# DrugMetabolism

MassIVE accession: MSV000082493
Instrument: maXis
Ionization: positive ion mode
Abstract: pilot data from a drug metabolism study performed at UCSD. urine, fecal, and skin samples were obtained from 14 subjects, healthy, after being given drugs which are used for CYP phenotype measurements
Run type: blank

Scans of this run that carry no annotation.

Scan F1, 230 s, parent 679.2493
337.1063:303
338.1093:69
365.1357:1000
366.1333:167
367.1492:43
405.0215:67
408.9040:55
470.2615:50
526.9458:59
554.0298:59
557.0220:50
613.0489:43
628.5696:50
660.9779:43

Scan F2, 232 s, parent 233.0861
100.9839:548
151.1091:571
160.9893:548
163.0733:500
168.9394:524
178.9965:524
186.9830:500
187.9588:524
195.0092:738
209.0148:738
209.0725:714
210.9163:571
215.0261:1000
215.0606:524

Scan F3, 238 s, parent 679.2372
237.0157:54
334.7481:56
337.1047:524
338.1069:142
365.1371:1000
366.1365:237
485.6843:52
526.2301:58
589.0204:78
595.2158:49
613.0754:49
629.9516:47
638.5283:52
642.0605:45

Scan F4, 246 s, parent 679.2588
163.0719:42
337.1055:609
338.1081:168
339.1052:44
365.1337:1000
365.8573:44
366.1373:229
461.0924:42
491.0500:44
531.0250:53
588.3620:52
591.0897:44
638.0209:57
643.4855:42

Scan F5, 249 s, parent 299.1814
180.0461:73
198.9390:73
207.9765:139
208.0265:73
219.1366:99
254.1791:56
273.1342:53
280.2325:83
283.0264:102
297.1552:59
299.1819:1000

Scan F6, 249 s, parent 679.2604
148.0210:44
245.1281:41
337.1029:328
365.1364:1000
366.1378:241
367.1349:58
386.2457:48
426.7741:39
435.1828:46
553.1230:51
616.7990:56
617.9904:66
648.9960:41
655.9999:46

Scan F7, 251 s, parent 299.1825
149.1283:29
149.9236:29
163.0730:39
179.1108:55
210.9586:33
216.8622:49
223.0201:28
225.0274:51
237.0147:36
243.9124:58
253.1725:35
266.0148:30
293.1241:35
299.1826:1000

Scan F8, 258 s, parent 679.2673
337.1048:760
338.1097:134
355.1786:40
361.8715:42
365.1343:1000
366.1362:209
387.9194:58
493.0379:54
571.4124:44
588.9736:46
589.6831:54
595.5334:48
677.0093:56
677.1956:48

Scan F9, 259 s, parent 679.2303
197.0147:74
279.2562:77
312.9257:71
337.1073:537
338.1122:144
365.1375:1000
366.1045:74
366.1412:135
432.9823:89
549.4122:98
567.0055:126
587.4507:71
603.9240:86
673.6809:141

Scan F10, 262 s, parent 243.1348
105.0310:123
130.9919:28
176.9777:33
220.0433:39
224.8938:30
232.0709:46
243.1360:1000

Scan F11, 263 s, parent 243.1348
86.0559:68
137.1279:89
175.0917:121
201.0117:71
203.9913:47
208.1047:91
225.1462:68
243.1371:1000

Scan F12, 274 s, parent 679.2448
163.0754:52
330.8866:78
337.0703:58
337.1043:1000
338.1090:134
365.1325:953
366.1363:437
423.0651:49
481.9429:60
483.7468:49
559.6802:54
582.3214:49
611.0594:49
616.4680:60

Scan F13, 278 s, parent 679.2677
230.9853:33
237.0668:33
249.0360:32
316.9457:30
337.1072:437
338.1059:73
355.1874:37
365.1365:1000
366.1402:300
391.1731:30
397.3864:29
442.9395:30
586.8564:39
619.0172:35

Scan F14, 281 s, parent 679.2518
133.9578:72
276.8305:75
295.0840:72
337.1030:891
338.1088:103
365.1333:1000
366.1438:517
392.2606:78
400.1045:125
509.2319:72
548.6140:106
597.0290:159
608.5218:106
619.9181:109

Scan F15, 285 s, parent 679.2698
77.0143:45
337.1034:284
338.1158:106
339.1115:41
341.9745:39
358.8129:43
364.2013:41
365.1381:1000
366.1358:248
379.2596:39
405.0397:59
541.9523:48
588.8724:47
637.3161:54

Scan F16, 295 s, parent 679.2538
187.0620:35
228.0025:40
280.2572:30
337.1039:269
338.1108:149
365.1358:1000
366.1474:175
366.1816:35
368.1488:37
408.1154:29
429.3304:37
510.1221:29
515.8121:36
575.0670:29

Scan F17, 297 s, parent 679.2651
166.9719:77
337.1041:961
338.1098:277
365.1363:1000
366.1454:354
367.1421:170
383.1865:77
384.0928:101
389.1002:92
419.0569:89
504.0427:71
528.0038:74
539.8846:74
648.0618:89

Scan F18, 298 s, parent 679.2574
89.0575:55
251.9751:44
265.9648:46
319.0467:53
337.1053:411
337.1518:99
338.1112:83
363.9106:46
365.1368:1000
366.1115:51
366.1441:121
376.2823:42
409.1457:44
554.0880:44

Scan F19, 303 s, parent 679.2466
163.0710:42
221.8983:36
239.7791:57
337.1047:874
338.1100:260
365.1356:1000
366.1373:393
367.1319:44
469.1901:47
584.1417:41
595.4537:57
631.9037:50
637.0058:37
677.4875:50

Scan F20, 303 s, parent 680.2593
156.9838:41
319.1133:46
337.1021:631
338.1086:164
339.1114:48
365.1346:1000
366.1428:93
366.1687:65
367.2024:52
368.1526:38
549.3113:32
565.3069:32
645.2002:36
677.3290:38

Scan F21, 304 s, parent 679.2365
195.0974:42
335.1791:40
337.1050:596
338.1049:127
341.9845:42
365.1358:1000
366.1407:197
373.1890:56
437.1548:57
565.4540:92
595.9126:45
627.8314:45
640.1002:44
676.4543:38

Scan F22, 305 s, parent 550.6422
163.0705:488
180.1840:628
232.9917:674
239.0886:558
252.9406:512
261.1011:558
298.3465:1000
337.0793:674
352.0776:791
376.8461:512
381.0882:651
383.0020:512
417.7491:791
503.0316:535

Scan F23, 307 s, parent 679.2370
184.9526:33
298.2878:41
301.1197:35
337.1047:679
338.1046:178
365.1366:1000
366.1383:226
367.1403:58
426.7852:51
429.2902:38
430.2460:32
559.9767:32
606.9639:35
620.2217:33

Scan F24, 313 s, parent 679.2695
101.0636:32
117.9901:28
237.1425:24
337.1053:354
338.1086:56
353.2632:29
353.2886:30
365.1363:1000
366.1378:132
367.1552:29
454.0133:27
463.2572:51
488.3383:24
529.9885:45

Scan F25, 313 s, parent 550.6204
173.0736:435
174.9919:500
218.0772:391
250.1566:652
275.0428:391
285.3000:435
294.0747:391
298.3502:587
337.1095:1000
388.3096:804
401.2330:500
494.0189:609
503.3917:435
528.9906:696

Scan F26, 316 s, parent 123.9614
116.9624:1000
123.9583:791

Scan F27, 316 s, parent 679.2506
243.0938:35
337.1052:655
338.1040:72
338.8500:31
365.1354:1000
366.1394:327
366.1876:27
367.1224:48
533.4217:27
538.2058:31
595.0784:38
645.0323:30
677.4634:44
677.5443:34

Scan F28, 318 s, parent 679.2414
202.0899:21
253.1289:39
337.1039:519
338.1039:95
356.1898:22
365.0746:88
365.1353:1000
366.1374:277
366.1716:57
367.1415:66
494.0502:24
633.9533:22
652.8598:29
676.4794:27

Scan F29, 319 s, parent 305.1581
137.9996:54
153.9486:110
171.0043:73
199.0983:69
246.8860:54
284.8013:60
303.1371:76
305.1570:1000

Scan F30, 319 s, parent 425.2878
137.0202:77
173.0771:62
209.0699:83
216.9225:58
230.9511:52
311.1310:114
331.3039:55
365.1345:274
366.1393:98
371.9716:86
400.0681:126
423.2451:95
423.3524:77
425.2860:1000

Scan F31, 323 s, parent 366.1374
93.9542:61
201.8816:39
205.1191:44
214.9837:41
239.1507:46
255.0865:39
302.8461:41
308.1549:63
336.8951:51
363.1546:59
366.1353:1000

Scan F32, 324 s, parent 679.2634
230.8137:27
282.2817:44
336.9978:52
337.1049:596
338.1096:65
339.0986:48
365.1366:1000
366.1379:152
413.8424:25
443.3524:38
493.2521:27
515.4058:30
517.7462:30
643.5714:31

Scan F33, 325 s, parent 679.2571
193.0811:21
207.1203:25
337.1047:477
338.1123:87
359.8136:28
365.1387:1000
366.1402:260
366.3289:21
367.1366:72
374.8221:22
505.3138:24
576.4762:26
663.3985:22
677.4828:33

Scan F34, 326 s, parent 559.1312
150.9572:17
225.0658:21
293.1740:15
300.0589:16
337.1013:34
353.8765:15
356.0709:34
371.0622:15
371.1159:14
372.0981:19
373.0762:45
485.0204:15
509.9904:15
559.1308:1000

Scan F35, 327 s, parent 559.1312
80.9436:11
173.0762:15
209.0259:14
223.0588:16
286.0149:13
300.0706:11
301.0490:18
349.1691:11
357.0642:13
372.0961:21
373.0963:31
373.1550:11
539.3630:12
559.1320:1000

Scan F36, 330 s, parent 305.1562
80.9424:77
162.9039:61
165.0542:66
184.8800:75
236.9997:50
258.1229:47
264.8919:116
285.0312:61
303.1416:69
303.1679:113
305.1568:1000

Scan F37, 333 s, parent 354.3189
117.0674:78
137.0878:100
147.0831:140
161.0974:81
198.8602:100
265.0821:90
313.2946:237
329.2816:75
331.3033:1000
332.3042:252
333.2930:143
336.1467:97
336.1975:84
354.3154:259

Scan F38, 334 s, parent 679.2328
157.9883:26
267.2676:34
288.0309:29
337.1031:449
338.1085:87
339.1140:40
356.1441:36
363.3977:31
365.1364:1000
366.1396:192
368.1422:39
369.0229:33
652.2044:27
677.4426:29

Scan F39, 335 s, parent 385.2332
142.1200:136
146.9930:121
191.1040:106
226.1441:131
288.1349:106
330.9877:162
337.3317:116
338.3517:288
352.0042:111
360.2937:136
383.1784:106
383.2159:136
383.2897:152
385.2373:1000

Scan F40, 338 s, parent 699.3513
163.0753:56
190.9714:94
193.0786:50
233.0241:48
249.1137:48
249.8298:56
251.9599:50
337.1040:1000
337.1942:52
338.1095:328
385.2328:125
695.7361:58
696.2249:71
696.3830:56

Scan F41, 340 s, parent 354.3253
95.0114:164
111.1126:114
117.0686:88
131.0786:111
153.0919:109
167.1308:79
235.0480:85
245.2271:88
249.2598:97
261.2274:161
295.2801:129
313.2927:311
331.3016:1000
332.3082:188

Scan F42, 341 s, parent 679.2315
173.0949:29
263.8408:24
300.1575:22
312.3036:21
337.1033:491
338.1088:115
365.1375:1000
365.2622:30
366.1388:224
366.2174:30
367.1418:54
646.4572:24
677.3138:28
677.3745:32

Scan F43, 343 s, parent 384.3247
113.0924:41
171.0623:36
195.0593:46
257.9641:39
273.9922:45
306.9809:43
321.1295:27
321.2811:51
338.3458:86
369.2812:46
384.3291:1000

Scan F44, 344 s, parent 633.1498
87.0396:38
90.0580:30
115.0744:32
268.8804:32
286.0078:41
321.1342:32
355.0686:38
357.0708:51
371.0922:37
372.0998:32
373.1058:79
411.0255:31
447.1229:34
633.1495:1000

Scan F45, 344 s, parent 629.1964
223.0621:387
224.0586:217
225.0580:313
285.0291:213
299.0615:244
337.1070:191
355.0732:770
356.0713:626
357.0754:361
359.0270:304
371.1005:1000
372.1037:344
373.0985:604
445.1133:191

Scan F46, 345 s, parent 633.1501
223.0639:42
225.0414:40
301.0620:27
337.1094:39
355.0683:29
356.0807:26
357.0642:34
371.0933:35
372.1064:51
373.0973:74
374.1022:26
375.1114:21
447.1234:20
633.1507:1000

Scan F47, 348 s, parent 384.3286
123.0363:37
125.1290:42
182.9110:42
198.9908:66
311.1560:39
323.8500:52
330.9077:39
338.3397:242
339.3510:41
341.0688:39
352.2710:41
382.0151:50
382.1829:68
384.3289:1000

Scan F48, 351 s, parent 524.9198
87.0596:73
163.0774:56
218.8612:59
299.8825:84
332.1301:66
377.2702:82
381.1982:73
407.2084:75
425.0559:59
440.1510:63
493.2935:66
522.5104:59
522.5540:103
522.5947:1000

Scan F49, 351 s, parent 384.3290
179.1129:57
180.1110:39
181.1945:51
213.1056:47
223.0908:33
243.1163:42
245.1094:30
291.1920:32
319.9130:36
325.3398:30
359.3479:69
366.2988:30
382.2625:33
384.3313:1000

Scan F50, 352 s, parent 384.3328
109.0961:50
159.1110:51
195.0897:58
237.9651:43
266.1327:41
279.1208:41
279.9021:43
292.7955:35
339.3248:41
351.1396:40
351.2916:44
371.0020:37
377.2216:37
384.3294:1000

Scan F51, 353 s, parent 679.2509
285.0261:21
298.2769:27
337.1063:476
338.1053:157
339.1129:45
365.1366:1000
366.1405:245
367.1452:53
643.0052:24

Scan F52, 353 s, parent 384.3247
81.0608:35
123.0351:40
139.0703:43
327.2476:53
338.3490:43
339.3472:32
354.6877:38
362.0921:35
365.1685:56
379.8304:44
382.1332:29
382.1736:38
382.4091:32
384.3289:1000

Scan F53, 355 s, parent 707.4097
216.9309:90
337.1030:1000
338.1065:198
349.1311:77
351.2278:84
365.1361:919
366.1455:186
390.8885:81
422.7106:127
455.3019:115
458.8330:99
550.5386:115
667.3764:77
669.0214:102

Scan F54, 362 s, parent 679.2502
337.1060:379
338.1059:118
365.1349:1000
366.1409:232

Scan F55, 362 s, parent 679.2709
234.8287:24
337.1041:418
338.1081:98
365.0945:22
365.1370:1000
366.1377:227
632.4480:25
677.4468:24

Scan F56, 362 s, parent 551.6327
283.2864:45
298.2389:43
298.3434:57
299.2557:48
302.1865:41
313.2858:70
337.1149:83
338.1629:54
380.1765:48
433.0310:41
511.7366:48
549.0620:54
549.6140:56
551.6328:1000

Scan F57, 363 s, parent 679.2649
337.1032:566
338.1030:34
365.0851:33
365.1360:1000
365.1890:41
366.1397:309
367.1364:29
367.1610:25
409.2819:29

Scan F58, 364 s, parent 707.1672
163.0960:72
299.0545:89
303.0285:79
307.9554:70
336.1710:99
337.1057:213
357.0665:186
359.0123:97
365.1347:973
366.1387:294
373.0985:116
388.1734:72
447.1137:108
707.1698:1000

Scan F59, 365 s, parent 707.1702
209.1342:35
337.1115:60
338.1114:44
355.0685:47
365.1331:432
366.1356:89
373.0873:77
431.0911:74
445.1242:40
446.1189:51
447.1246:41
466.3169:32
691.6100:36
707.1703:1000

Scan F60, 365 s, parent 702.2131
223.0609:411
225.0588:252
281.0482:320
299.0666:550
341.0130:307
355.0685:728
356.0687:278
359.0304:320
365.1373:563
371.0994:1000
372.0959:343
429.0914:359
445.1187:456
447.1231:353

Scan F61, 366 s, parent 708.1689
149.0631:56
166.1247:49
195.7993:39
215.1476:39
337.0929:41
365.1369:1000
366.1396:217
367.1374:33
440.1414:34
559.5211:38
670.6971:39
685.0476:47
694.0463:45
708.1682:361

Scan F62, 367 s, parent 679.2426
264.2715:20
337.1055:586
338.1084:110
365.1375:1000
366.1376:193
367.1370:25

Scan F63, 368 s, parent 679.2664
337.1055:577
338.1083:94
365.1354:1000
366.1375:158
367.1439:90

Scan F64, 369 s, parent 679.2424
113.0340:28
138.1300:24
179.0644:24
219.1573:29
233.1458:28
337.1043:587
338.1096:152
365.1338:1000
366.1418:471
367.1443:103
432.2014:25
438.4386:26
677.3810:26
677.4500:43

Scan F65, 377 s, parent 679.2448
140.0987:21
337.1041:462
338.1093:90
365.1366:1000
366.1370:308
367.1364:31
410.7824:21
425.3987:25
538.9061:24
660.6796:29
677.4742:21

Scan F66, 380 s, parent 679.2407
277.0673:21
337.1035:447
338.1082:76
339.1177:40
365.1357:1000
366.1409:305
439.2086:27
525.3521:23
664.4518:27

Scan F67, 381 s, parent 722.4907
333.2703:46
440.2133:57
495.2714:164
496.2721:57
551.3324:345
552.3372:178
607.3856:379
608.3898:133
609.3934:78
663.4561:1000
664.4550:539
665.4669:126
685.4368:299
686.4456:127

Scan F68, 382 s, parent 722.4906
439.2043:87
440.2040:41
495.2656:139
496.2679:100
551.3312:250
552.3307:81
607.3911:540
608.3943:140
609.3958:40
663.4545:1000
664.4572:316
665.4598:125
685.4377:198
686.4358:73

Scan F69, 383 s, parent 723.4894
439.2035:79
440.2042:47
495.2632:201
551.3296:333
552.3323:92
607.3917:449
608.3939:135
609.3943:42
663.4536:1000
664.4557:381
665.4595:152
685.4357:422
686.4345:85
687.4389:39

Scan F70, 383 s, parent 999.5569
337.1037:1000
338.1083:196
685.4344:143
686.4392:57
999.5530:26

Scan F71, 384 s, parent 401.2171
115.9625:200
149.9828:125
229.9254:128
327.9809:117
352.6790:1000
353.1775:432
353.6882:245
357.9941:200
367.9935:176
377.0023:91
378.0057:341
387.0087:189
388.7100:88
399.3108:288

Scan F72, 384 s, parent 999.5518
337.1039:1000
338.1082:206
339.1124:35
685.4313:131
686.4348:63
687.4444:43

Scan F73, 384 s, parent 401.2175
115.9589:255
144.9740:104
163.0734:175
209.0783:129
299.1590:107
347.0020:138
352.6800:1000
353.1817:595
353.6733:368
354.1682:172
378.0006:294
387.0056:248
390.7094:104
399.3136:384

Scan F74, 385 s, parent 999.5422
337.1044:1000
338.1075:254
338.1462:26
339.1102:34
685.4412:196
686.4418:49
687.4408:44

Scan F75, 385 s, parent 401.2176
115.9638:250
117.9544:127
147.1136:260
163.0765:168
325.6508:127
352.6784:1000
353.1804:583
353.6713:478
354.1732:184
378.0069:316
379.0177:127
389.7103:323
399.2715:165
399.3101:237

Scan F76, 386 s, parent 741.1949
149.0425:227
167.0520:196
239.0953:248
281.0480:160
295.1089:143
299.0599:1000
301.0657:149
344.9951:149
355.0722:219
359.0282:320
415.0370:368
429.0922:202
503.1063:225
504.1066:232

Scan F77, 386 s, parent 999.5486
337.1046:1000
338.1069:194
685.4367:192
686.4345:60

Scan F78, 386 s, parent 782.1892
123.0896:290
124.0846:285
223.0631:215
337.0890:220
337.1154:210
355.0699:231
357.0710:489
359.0292:279
361.0879:226
371.0976:478
372.1052:263
663.4554:484
664.4524:387
782.1823:1000

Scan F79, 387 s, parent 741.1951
239.0911:408
281.0479:220
299.0607:1000
300.0641:257
355.0639:282
356.0807:186
359.0368:208
429.0889:304
430.0953:153
433.2816:178
503.1084:582
504.1193:374
505.1059:215
663.4510:181

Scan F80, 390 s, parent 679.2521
320.7314:20
337.1046:494
338.0663:23
338.1080:91
339.1107:27
365.1347:1000
366.1407:268
367.1371:38
546.3145:21
663.4454:22
664.4602:23

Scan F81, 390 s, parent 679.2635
115.0712:23
293.3046:23
311.8947:21
336.3426:23
337.1050:536
338.1078:127
339.1130:28
365.1370:1000
366.1386:310
366.4294:28
367.1299:44
367.1534:42
607.3979:21
663.4462:58

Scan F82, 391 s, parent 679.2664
175.1339:20
336.7540:21
337.1052:546
338.1080:110
365.1365:1000
366.1384:249
366.2081:26

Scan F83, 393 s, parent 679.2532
99.0751:23
175.1309:24
337.1029:373
337.1428:23
338.1160:123
365.1357:1000
366.1387:234
369.1850:25
677.4737:31

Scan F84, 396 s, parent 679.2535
337.1026:398
338.1107:111
339.1201:32
365.1368:1000
366.1389:166
367.1408:26
660.6680:25

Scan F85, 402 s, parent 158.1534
100.0708:58
115.9623:136
117.9549:104
158.1508:1000

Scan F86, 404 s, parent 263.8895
180.0807:35
230.8613:54
237.0633:37
256.8896:65
257.8836:39
258.8759:40
261.1260:106
262.1329:1000

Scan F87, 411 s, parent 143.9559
75.9403:44
98.9493:38
114.9524:33
116.9614:38
117.0490:42
121.9353:42
121.9625:1000
123.9667:42
126.9689:35
127.0382:35
131.9587:280
132.9622:54
133.9722:109

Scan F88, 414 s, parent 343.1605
105.0308:175
106.0327:88
132.9848:68
149.0498:100
163.0728:1000
164.0783:100
179.1091:65
203.0226:52
205.9861:68
209.0814:57
297.8925:130
301.2167:55
323.0539:55
325.0317:57

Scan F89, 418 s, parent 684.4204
99.0742:99
117.9537:102
337.1034:339
365.1367:124
366.1456:146
367.1429:264
401.1295:102
457.1956:199
513.2511:186
569.3242:388
625.3791:1000
626.3855:345
627.3815:112
647.3552:158

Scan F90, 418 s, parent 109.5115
87.9986:290
90.8968:306
92.8885:258
92.9011:468
97.0055:403
106.0102:1000

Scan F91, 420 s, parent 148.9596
116.9719:629
123.9486:743
124.9488:772
124.9645:1000
135.1090:743
136.9543:514
148.9580:972
